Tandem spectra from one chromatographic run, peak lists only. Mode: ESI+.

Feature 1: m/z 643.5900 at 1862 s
over 40%: 575.414 597.323 625.406. 10 to 40%: 316.952 333.378 365.904 373.326 439.324 470.493 481.150 497.154 519.426 581.512 585.309 598.073 616.526 626.223 627.290.

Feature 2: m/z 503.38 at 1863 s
over 40%: 459.173 485.204 486.093 487.228. 10 to 40%: 193.050 206.955 337.029 429.129 431.274 434.775 441.278 442.103 443.283 445.149 460.022 461.390 476.275 489.284.

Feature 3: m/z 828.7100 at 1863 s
over 40%: 419.086 491.288 550.267 572.284 665.247 782.497 809.708. 10 to 40%: 362.188 362.999 373.389 424.147 432.058 433.144 523.178 669.284 759.921 760.780 799.164.

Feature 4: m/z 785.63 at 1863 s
over 40%: 503.090 599.574 683.341 701.402 716.621 741.112 743.285 767.559 768.213. 10 to 40%: 403.242 413.869 463.181 464.046 595.248 598.490 655.599 725.159 731.911.

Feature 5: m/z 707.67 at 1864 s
over 40%: 545.540 595.348 605.487 636.343 639.319 661.304 663.340 689.445 690.213. 10 to 40%: 326.060 361.176 406.263 433.055 524.861 547.669 602.914 645.247 688.942.

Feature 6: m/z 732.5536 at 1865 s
over 40%: 420.288 673.056 685.975 688.175 695.722 714.444. 10 to 40%: 302.929 351.157 379.168 406.003 440.954 534.231 569.629 573.249 646.837 686.620 704.074 704.796.

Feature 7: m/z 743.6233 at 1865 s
over 40%: 725.150 725.733. 10 to 40%: 259.250 357.160 383.107 426.410 451.501 479.078 612.725 617.193 623.402 639.182 646.236 679.046 696.894 705.303 708.542 726.384.

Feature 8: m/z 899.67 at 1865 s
over 40%: 459.012 497.277 521.060 836.317. 10 to 40%: 253.039 401.316 436.011 462.149 494.990 533.349 539.286 545.265 691.295 765.284 806.900 831.378 856.490 882.161.

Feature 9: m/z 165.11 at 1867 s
over 40%: 123.944 147.960. 10 to 40%: 82.886 122.946 137.101 147.032. up to 10%: 120.949 121.889 138.090 150.012.

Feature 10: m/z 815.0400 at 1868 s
over 40%: 392.829 753.233 754.210 779.051 796.515. 10 to 40%: 344.944 373.459 394.231 426.336 441.801 473.075 483.156 526.218 643.393 682.420 728.771 729.654 756.877.

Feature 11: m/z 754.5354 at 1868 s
over 40%: 695.375. 10 to 40%: 571.490. up to 10%: 430.924 459.088 502.193 708.123 729.108.

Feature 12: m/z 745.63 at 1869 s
over 40%: 369.122 727.224 727.776. 10 to 40%: 361.015 377.014 423.520 448.351 461.249 472.889 527.157 561.565 571.212 584.909 599.206 604.367 645.442 681.130 687.123.

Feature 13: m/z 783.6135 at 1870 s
over 40%: 765.489. 10 to 40%: 307.256 342.075 370.284 390.257 401.279 416.040 462.986 476.421 501.524 541.153 590.522 663.393 693.299 706.754 724.363 728.620 736.871.

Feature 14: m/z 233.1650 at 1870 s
over 40%: 191.085 215.041 216.026. 10 to 40%: 151.051 161.052 174.127 188.023 189.142 189.973 192.141 205.167. up to 10%: 147.980 149.076 173.146 175.156 187.134 203.058 218.214.

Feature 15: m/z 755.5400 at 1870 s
over 40%: 572.557 696.394. 10 to 40%: 381.230 417.202 497.483 500.207 538.881 571.510 631.105 666.427 687.663 692.573 693.549 709.896 710.840 719.535 736.989. up to 10%: 445.198.

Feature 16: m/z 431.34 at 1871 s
over 40%: 413.261. 10 to 40%: 362.770 388.092 414.103. up to 10%: 233.130 273.124 335.332 357.126 357.990 373.176 385.194 386.052 387.208 389.269 390.367 395.113 396.103 403.078.

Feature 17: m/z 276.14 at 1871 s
over 40%: 258.104. 10 to 40%: 206.018 215.987 217.056 230.046 231.244 232.227 234.239 235.227 246.045 248.140 257.135 258.903 261.032. up to 10%: 188.095 205.104 233.192 247.216.

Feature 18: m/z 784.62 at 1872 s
over 40%: 666.571 668.363 724.110 766.475 784.627. 10 to 40%: 420.971 422.055 436.295 487.216 514.468 565.334 636.872 652.317 656.245 672.128 748.788 751.882 767.046.

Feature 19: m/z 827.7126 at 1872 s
over 40%: 571.504. 10 to 40%: 300.161 319.125 473.326 503.506 515.255 549.370 573.593 632.342 668.363 669.224 725.725 759.190 759.943 765.393 767.637 781.392 781.981.

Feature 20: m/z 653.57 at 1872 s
over 40%: 383.261 493.281 516.500 526.569 606.868 609.233 634.945 635.469 636.135. 10 to 40%: 333.188 369.274 387.379 423.333 450.483 518.105 549.412 577.354 591.349.

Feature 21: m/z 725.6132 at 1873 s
over 40%: 431.282 707.253. 10 to 40%: 362.157 379.122 424.184 430.669 445.408 449.134 579.180 678.731 679.438. up to 10%: 374.111 520.246 531.093 561.106 607.354 638.953 657.104.

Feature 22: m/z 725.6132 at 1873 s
over 40%: 430.923 432.017. 10 to 40%: 342.341 444.743 446.232 449.306 457.366 532.137 593.115 610.786 654.068 655.345 667.878 679.794 680.414 684.498 708.364 709.492.

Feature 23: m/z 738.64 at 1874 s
over 40%: 362.127 374.280 432.113 453.360 474.164 507.191 593.261 667.283 679.590 693.355 695.460 703.224 720.300 721.250. 10 to 40%: 476.155 543.645 556.940 625.424.

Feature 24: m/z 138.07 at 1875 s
over 40%: 95.996 109.970. 10 to 40%: 93.078 110.867 119.861 120.951. up to 10%: 84.116 93.945.

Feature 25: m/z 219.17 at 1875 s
over 40%: 203.080. 10 to 40%: 177.113 188.976 200.979 202.131. up to 10%: 160.013 161.009 163.120 174.049 175.062 176.156 177.982 188.015 191.099 192.010 204.242.

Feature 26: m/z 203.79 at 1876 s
over 40%: 161.996 163.005 186.076. 10 to 40%: 121.940 126.003 148.003 160.000 161.055 174.008 175.020 175.929 185.055 186.999 188.046 189.055. up to 10%: 143.965 146.022 163.881.

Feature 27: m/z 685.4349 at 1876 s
over 40%: 641.443 667.329. 10 to 40%: 319.187 362.931 381.256 394.166 406.148 453.187 484.552 548.576 604.200 613.258 617.351 626.376 627.269 639.034 655.682 657.247.

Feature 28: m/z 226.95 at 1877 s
over 40%: 158.895. 10 to 40%: 208.012 209.093. up to 10%: 166.200 184.144 184.999 198.121 199.090 210.169.

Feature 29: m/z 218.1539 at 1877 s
over 40%: 176.011 176.971 190.125 200.083 201.035. 10 to 40%: 126.040 146.078 149.979 160.175 162.102 168.118 171.953 174.203 175.048 188.144 188.950 191.022 202.953.

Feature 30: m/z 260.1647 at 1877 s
over 40%: 242.091 243.159. 10 to 40%: 189.009 199.950 201.052 202.063 204.062 214.128 215.075 216.013 217.173 218.079 218.887 230.185 231.290 232.269 241.105 245.154.

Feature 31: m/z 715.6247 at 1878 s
over 40%: 429.455 452.422 587.062 657.529 697.047 697.923. 10 to 40%: 420.276 471.341 474.094 511.233 521.018 546.262 588.667 599.582 643.301 669.931 670.968 672.261.

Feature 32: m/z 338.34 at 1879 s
over 40%: 303.262 321.228. 10 to 40%: 320.128. up to 10%: 148.986 191.093 226.237 240.285 254.202 268.193 278.140 282.218 293.257 294.122 295.121 296.226 310.162 311.144.

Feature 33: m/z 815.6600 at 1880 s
over 40%: 757.361. 10 to 40%: 433.447 445.231 746.790 755.162 756.829 773.417 775.043. up to 10%: 471.261 551.325 594.823 607.300 643.562 668.664 679.077 711.303 725.268 797.196.

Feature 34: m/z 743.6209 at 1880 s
over 40%: 726.443. 10 to 40%: 356.246 360.893 375.231 417.241 463.162 464.466 474.338 484.526 517.968 665.504 675.925 684.420 685.739 692.991 701.370 727.398 728.305.

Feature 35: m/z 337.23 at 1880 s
over 40%: 319.226 320.113. 10 to 40%: 230.272 263.224 266.232 277.151 278.057 281.195 291.139 292.055 293.151 294.180 294.962 297.145 309.165 322.164. up to 10%: 233.209 253.065.

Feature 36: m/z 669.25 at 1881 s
over 40%: 295.245 306.297 333.131 412.102 465.399 481.159 609.481 610.360 625.254 626.009 633.458 642.479 650.439 651.541. 10 to 40%: 347.079 366.242 553.072 571.254.

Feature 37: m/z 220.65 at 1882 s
over 40%: 179.064 202.116 203.012 204.177. 10 to 40%: 149.975 161.049 161.975 163.166 164.083 174.159 175.011 176.151 177.108 177.990 191.056 191.928 193.147 205.131.

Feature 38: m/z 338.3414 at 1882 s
over 40%: 304.323 321.256 322.169. 10 to 40%: 255.089 280.104 295.163 303.262. up to 10%: 198.210 212.170 241.222 254.293 279.183 293.214 294.155 297.151 298.208 311.146 312.275.

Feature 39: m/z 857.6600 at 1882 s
over 40%: 499.269 507.212 627.619 757.457 799.197 813.029 815.445. 10 to 40%: 330.232 392.310 505.183 525.309 634.508 725.396 790.583 820.851 834.831 839.157 839.931.

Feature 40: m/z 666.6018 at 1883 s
over 40%: 648.310. 10 to 40%: 257.802 368.017 413.024 454.434 505.447 506.593 530.133 547.599 550.706 599.006 602.516 606.617 610.283 621.250 622.398 623.221 649.376.

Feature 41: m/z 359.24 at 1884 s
over 40%: 341.117 342.102. 10 to 40%: 244.188 272.031 296.200 300.092 301.157 313.167 314.206 315.249 316.179 318.179 328.277 330.279 331.248 332.223 340.217 343.171.

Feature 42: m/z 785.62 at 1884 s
over 40%: 584.315 683.165 743.402 767.640. 10 to 40%: 294.921 381.144 462.233 467.313 468.143 519.345 555.143 599.388 670.283 716.765 726.308 728.191 748.865 750.599.

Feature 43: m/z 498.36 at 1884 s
over 40%: 438.322. 10 to 40%: 439.158 454.441 455.421 480.173 481.098. up to 10%: 365.871 371.332 429.884 430.667 435.063 437.063 439.939 452.275 457.190 462.231.

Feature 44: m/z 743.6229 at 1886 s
over 40%: 608.216 697.580 699.435 725.457. 10 to 40%: 357.385 362.373 363.334 371.044 378.321 387.250 407.318 669.179 675.021 681.358 684.738 685.682 697.054 714.369.

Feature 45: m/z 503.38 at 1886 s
over 40%: 459.258 485.193 486.161 487.223. 10 to 40%: 193.080 402.085 434.913 441.406 444.073 445.232 457.137 460.187 475.313. up to 10%: 207.125 323.139 329.172 375.093 458.078.

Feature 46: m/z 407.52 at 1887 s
over 40%: 363.211 389.155 390.158. 10 to 40%: 231.140 235.210 305.233 319.113 320.259 322.199 335.268 349.100 350.099 361.222 362.204 364.130 366.052 371.196 379.177.

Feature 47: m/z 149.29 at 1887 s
over 40%: 107.886. 10 to 40%: 106.949 121.023 126.113 130.997 132.171 133.982. up to 10%: 133.032.

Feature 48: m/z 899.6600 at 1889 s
over 40%: 899.655. up to 10%: 361.392 388.256 427.248 446.392 503.142 531.586 532.498 553.141 586.383 641.466 731.066 783.827 830.157 853.415 861.310 881.249 881.819.

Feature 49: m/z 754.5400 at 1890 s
over 40%: 695.263. 10 to 40%: 571.448. up to 10%: 375.919 672.974 686.741 708.164 711.196 726.349 736.617 737.282.

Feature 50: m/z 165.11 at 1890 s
over 40%: 124.022 147.918. 10 to 40%: 82.929 122.970 137.019. up to 10%: 121.990 138.054 147.095.

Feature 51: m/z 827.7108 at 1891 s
over 40%: 447.276 550.376 571.439 572.536 573.459 685.263 702.240. 10 to 40%: 415.347 498.529 531.364 542.867 653.526 710.505 760.930 782.818 796.234 810.413 811.547.

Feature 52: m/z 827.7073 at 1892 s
over 40%: 549.763 571.573. 10 to 40%: 434.749 454.446 460.069 489.081 490.163 569.617 573.485 646.923 654.406 655.234 739.242 780.793 783.334 783.967 798.964 809.216.

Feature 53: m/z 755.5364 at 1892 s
over 40%: 696.347. 10 to 40%: 572.392 695.389 738.313. up to 10%: 306.181 317.121 337.400 419.194 451.281 538.413 566.129 566.984 594.246 646.360 697.318 708.851 710.954 736.943.

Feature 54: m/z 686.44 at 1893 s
over 40%: 387.973 442.063 524.211 595.982 610.187 617.922 640.084 641.261 642.322 668.339. 10 to 40%: 339.223 486.451 601.346 624.859 657.738 667.829 669.272 686.448.

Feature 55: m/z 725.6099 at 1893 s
over 40%: 430.956. 10 to 40%: 377.074 428.211 445.295 448.982 472.185 681.217 683.347 707.461. up to 10%: 257.242 410.849 447.134 473.272 599.571 619.153 656.997 658.033 675.238.

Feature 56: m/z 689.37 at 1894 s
over 40%: 515.347 577.283 629.819 642.880 645.723 670.616 671.462. 10 to 40%: 233.000 334.416 416.069 541.859 554.050 563.812 604.254 609.201 609.876 645.120 660.558.

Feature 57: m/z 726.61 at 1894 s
over 40%: 431.167 432.126 709.371. 10 to 40%: 392.000 396.457 406.901 450.216 478.317 490.272 538.379 590.560 610.676 638.109 658.320 658.874 680.566 684.164 708.487.

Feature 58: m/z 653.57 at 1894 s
over 40%: 653.572. 10 to 40%: 219.085 584.781 610.211 635.242 636.226. up to 10%: 331.160 332.082 337.007 389.385 407.154 491.280 505.307 515.014 516.699 568.954 621.669 634.485.

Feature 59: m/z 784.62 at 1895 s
over 40%: 392.340 446.110 716.329 726.512 737.581 766.898. 10 to 40%: 342.084 381.227 382.049 416.194 427.230 573.324 666.337 668.110 668.612 732.699 756.495 766.030.

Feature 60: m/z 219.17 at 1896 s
over 40%: 203.041. 10 to 40%: 177.063 191.032 200.995 202.061. up to 10%: 133.166 161.038 175.052 176.202 178.101 188.033 189.125 204.239 205.149.

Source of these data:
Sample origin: Spheciospongia vesparium
Instrument: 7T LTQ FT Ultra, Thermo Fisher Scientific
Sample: treatment: inhalant reef water; setting: near-shore hard bottom reef; material: seawater dissolved organic matter extract; method: reverse phase LC, positive ESI, FT-ICR
Project: MetaboLights MTBLS281 - GNPS Sponge exhalent seawater contains a unique chemical profile of dissolved organic matter
